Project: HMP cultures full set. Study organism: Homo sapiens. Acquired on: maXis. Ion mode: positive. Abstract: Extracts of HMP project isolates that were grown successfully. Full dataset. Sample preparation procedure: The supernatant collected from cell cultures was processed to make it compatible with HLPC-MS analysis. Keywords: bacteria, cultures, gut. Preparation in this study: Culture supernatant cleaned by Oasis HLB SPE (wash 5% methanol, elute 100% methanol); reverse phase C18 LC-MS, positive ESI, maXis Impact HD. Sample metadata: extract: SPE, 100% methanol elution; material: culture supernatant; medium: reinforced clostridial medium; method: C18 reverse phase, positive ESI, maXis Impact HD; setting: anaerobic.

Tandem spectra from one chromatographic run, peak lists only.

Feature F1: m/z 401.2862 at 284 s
(401.2852 100)
(399.1157 7)
(366.8707 7)
(359.0022 9)
(348.8573 7)
(345.1792 7)
(343.1774 11)
(341.2729 6)
(332.9348 7)
(329.2101 7)
(323.1119 9)
(322.8513 8)
(318.1117 7)
(317.1660 6)
(315.1984 8)
(312.1942 17)
(295.1250 8)
(293.1833 7)
(279.1997 6)
(257.1488 6)
(196.9352 7)
(193.0276 8)
(189.1138 6)
(183.0695 7)
(152.0414 7)
(141.0140 7)
(134.9987 7)
(90.9758 6)

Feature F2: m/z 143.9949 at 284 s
(120.0431 18)
(115.0620 6)
(111.0393 51)
(102.0577 5)
(102.0321 14)
(100.0289 11)
(98.0296 8)
(98.0108 8)
(97.0210 23)
(88.0233 100)
(84.9516 7)
(79.0167 55)

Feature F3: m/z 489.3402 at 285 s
(489.3379 100)
(486.2872 4)
(441.2427 6)
(440.2490 5)
(438.8519 4)
(437.1911 10)
(431.1469 5)
(429.0598 6)
(420.8771 4)
(414.6723 10)
(391.2278 5)
(390.8469 4)
(382.8726 5)
(354.2244 5)
(335.1364 4)
(333.1647 4)
(329.1974 4)
(309.3004 4)
(290.1029 5)
(285.0650 5)
(218.0135 5)
(206.8945 4)
(192.9693 4)
(187.9752 5)
(163.0404 5)
(149.9843 6)
(111.0425 7)
(83.0120 6)

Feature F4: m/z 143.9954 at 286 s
(123.0482 2)
(122.0190 4)
(113.0311 2)
(112.0374 2)
(111.0375 47)
(109.0324 2)
(102.0315 2)
(101.0220 3)
(100.0299 14)
(97.0277 48)
(89.0203 3)
(88.0213 100)
(84.9592 4)
(79.0167 18)

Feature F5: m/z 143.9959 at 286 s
(122.0093 3)
(121.9643 4)
(120.0426 5)
(113.0329 2)
(111.0379 30)
(109.0362 9)
(104.0443 2)
(102.0322 10)
(100.0304 24)
(99.0441 3)
(97.0274 42)
(92.0281 3)
(91.0252 8)
(89.0185 4)
(88.0217 100)
(84.9624 3)
(79.0170 37)

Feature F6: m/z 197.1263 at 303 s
(197.1274 100)
(185.0726 8)
(173.9849 13)
(171.0942 13)
(164.9468 12)
(161.9835 9)
(153.1633 5)
(151.0277 9)
(131.9710 9)
(126.0560 9)
(114.9646 15)
(98.0585 9)

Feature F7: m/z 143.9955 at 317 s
(129.9459 2)
(121.9750 3)
(120.0423 2)
(111.0369 30)
(106.0380 5)
(102.0332 8)
(101.0378 3)
(100.0289 3)
(98.1052 3)
(97.0257 48)
(91.0297 7)
(90.0217 3)
(88.0738 2)
(88.0219 100)
(85.0432 4)
(82.0211 3)
(79.0164 43)

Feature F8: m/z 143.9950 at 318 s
(136.0897 3)
(132.0428 10)
(121.9751 10)
(118.0563 5)
(111.0385 18)
(102.0146 7)
(101.0135 5)
(100.0309 8)
(97.0260 68)
(91.0258 15)
(90.0172 8)
(89.0256 8)
(88.0224 100)
(86.0419 8)
(85.9617 7)
(85.0422 16)
(84.9572 14)
(79.0182 39)

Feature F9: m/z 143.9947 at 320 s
(138.0390 6)
(125.9848 8)
(118.9945 4)
(114.9435 5)
(111.0366 6)
(102.0282 4)
(101.0723 5)
(100.0312 6)
(99.0249 6)
(98.0267 6)
(97.0276 21)
(88.0218 100)
(84.9599 9)
(79.0168 33)

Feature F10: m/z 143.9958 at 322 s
(122.0237 6)
(113.0338 4)
(111.0365 42)
(104.0468 7)
(102.0342 9)
(101.0763 6)
(100.0309 40)
(98.0325 6)
(97.0270 33)
(91.0259 7)
(89.0252 7)
(88.0221 100)
(84.9596 21)
(79.0168 35)

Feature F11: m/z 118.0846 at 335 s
(118.0849 100)
(106.0333 10)
(76.9234 11)

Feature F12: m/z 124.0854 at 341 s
(124.0854 100)
(119.0333 3)
(109.0345 10)
(107.0565 5)
(97.0367 15)
(88.0222 11)
